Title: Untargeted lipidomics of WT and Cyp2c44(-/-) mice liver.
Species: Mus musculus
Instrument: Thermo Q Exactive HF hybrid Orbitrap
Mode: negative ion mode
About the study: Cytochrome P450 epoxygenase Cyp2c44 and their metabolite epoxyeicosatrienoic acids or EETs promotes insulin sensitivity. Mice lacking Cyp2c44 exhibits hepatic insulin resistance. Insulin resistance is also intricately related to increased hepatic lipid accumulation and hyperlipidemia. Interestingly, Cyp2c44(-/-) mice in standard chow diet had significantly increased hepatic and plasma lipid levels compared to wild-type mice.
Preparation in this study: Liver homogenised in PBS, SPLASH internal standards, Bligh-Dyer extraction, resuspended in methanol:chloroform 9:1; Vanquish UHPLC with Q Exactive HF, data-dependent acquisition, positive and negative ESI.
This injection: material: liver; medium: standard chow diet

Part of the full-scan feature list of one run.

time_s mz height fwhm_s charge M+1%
543 688.5890 5.0e6 6 1 49
543 875.6871 3.3e6 6 1 51
543 745.7084 1.4e6 5 1 48
544 804.5910 7.2e6 6 1 52
544 868.6454 1.8e6 4 1 55
545 843.6610 4.5e7 6 1 53
545 705.6773 3.5e6 5 1 49
545 849.6707 3.0e6 5 1 54
545 822.6032 1.8e6 9 1 52
546 817.6459 5.3e7 4 1 51
546 778.5770 1.0e7 8 1 52
546 675.6663 9.6e6 5 1 49
546 758.5719 4.1e6 5 1 45
546 792.6147 2.9e6 4 1 46
546 910.6558 1.5e6 5 1 63
547 650.5732 1.7e7 4 1 43
547 860.6399 1.4e7 4 1 52
547 676.5890 1.3e7 4 1 45
547 689.5364 1.1e7 3 1 47
547 612.5577 5.7e6 3 1 38
547 886.6556 3.0e6 5 1 55
547 1024.7388 2.9e6 5 1 73
547 885.5510 1.8e6 15 1 52
547 682.5997 1.6e6 4 1 48
548 624.5576 1.2e7 4 1 44
548 728.5610 1.1e7 4 1 47
548 665.5368 7.7e6 3 1 44
548 780.5913 7.6e6 5 1 49
548 639.5211 3.5e6 4 1 38
548 754.5768 3.4e6 6 1 45
548 834.6252 3.1e6 4 1 50
548 719.6933 2.5e6 3 1 53
548 762.5092 2.5e6 10 1 47
548 702.5453 1.9e6 4 - -
548 814.6431 1.5e6 4 1 50
548 656.5838 1.5e6 4 1 42
551 857.6765 1.1e8 5 1 54
551 798.6039 4.5e6 6 1 51
552 772.5877 8.4e6 6 1 47
553 831.6615 1.3e8 6 1 53
554 690.6040 6.0e7 5 1 48
554 854.6727 3.1e6 5 1 60
554 769.6243 2.0e6 6 1 49
554 1026.7538 1.7e6 5 1 71
554 1000.7391 1.5e6 5 1 61
555 664.5886 7.5e7 6 1 44
555 638.5729 3.4e7 5 1 43
555 828.6593 1.0e7 5 1 51
555 743.6080 1.7e6 6 1 48
556 877.7021 3.5e6 5 1 55
556 871.6914 2.7e6 5 1 56
558 845.6767 1.2e8 5 1 53
559 710.6309 5.9e6 6 1 48
559 717.7134 5.5e6 5 1 57
559 888.6706 1.6e6 5 1 51
560 678.6045 9.3e7 5 1 47
560 684.6145 5.1e6 5 1 48
560 842.6748 4.6e6 5 1 54
560 640.5892 2.5e6 3 - -
560 731.7289 1.7e6 3 1 58
560 758.6046 1.7e6 3 - -
561 652.5890 7.4e7 3 1 44
561 800.6196 2.9e6 5 1 44
562 859.6923 1.2e8 6 1 54
562 799.6649 1.4e6 6 1 46
564 692.6200 3.3e8 5 1 48
564 1340.2424 5.8e6 5 1 95
564 1507.3143 4.0e6 5 1 83
564 682.5923 3.0e6 5 1 52
564 646.6096 2.2e6 5 1 41
564 760.6084 1.8e6 5 1 47
566 1314.2269 6.4e6 5 1 88
566 856.6897 5.3e6 5 1 56
566 789.7710 3.0e6 6 1 62
566 698.6301 1.9e6 5 1 35
566 771.6392 1.5e6 5 1 52
567 666.6049 2.9e8 5 1 46
567 873.7077 7.8e6 6 1 56
567 1288.2113 3.3e6 5 1 94
567 656.5767 2.3e6 5 1 54
567 620.5949 1.8e6 5 - -
567 1469.9502 1.5e6 5 1 100
568 1495.9668 1.1e7 5 1 93
568 1445.9511 8.4e6 6 1 89
568 759.7606 5.5e6 5 1 57
569 706.6356 6.4e6 5 1 46
569 1471.9655 5.0e6 5 1 87
569 712.6462 3.5e6 5 1 49
570 680.6201 1.3e8 5 1 47
570 1421.9524 1.7e7 5 1 87
570 1395.9348 2.4e6 5 1 81
573 1447.9667 5.4e7 7 1 91
573 723.4792 3.7e6 5 2 86
575 1473.9804 1.1e7 5 1 93
576 694.6361 1.6e8 5 1 48
576 801.8078 3.7e6 5 1 59
577 1423.9681 8.5e6 6 1 88
577 1397.9506 1.6e6 6 1 91
579 1449.9815 4.4e7 6 1 89
579 1475.9933 8.2e6 8 1 88
579 708.6513 6.0e6 6 1 49
579 724.4870 2.3e6 5 2 86
585 1453.0006 1.4e7 6 1 49
585 1425.9845 4.9e6 5 1 88
585 1478.0070 4.2e6 11 1 91
585 843.8549 1.4e6 5 1 64
607 930.8512 2.2e6 3 1 64
615 932.8670 1.4e6 5 1 66
732 248.9610 2.8e6 7 1 5
732 316.9489 2.7e6 7 1 6
732 384.9365 1.6e6 7 1 7
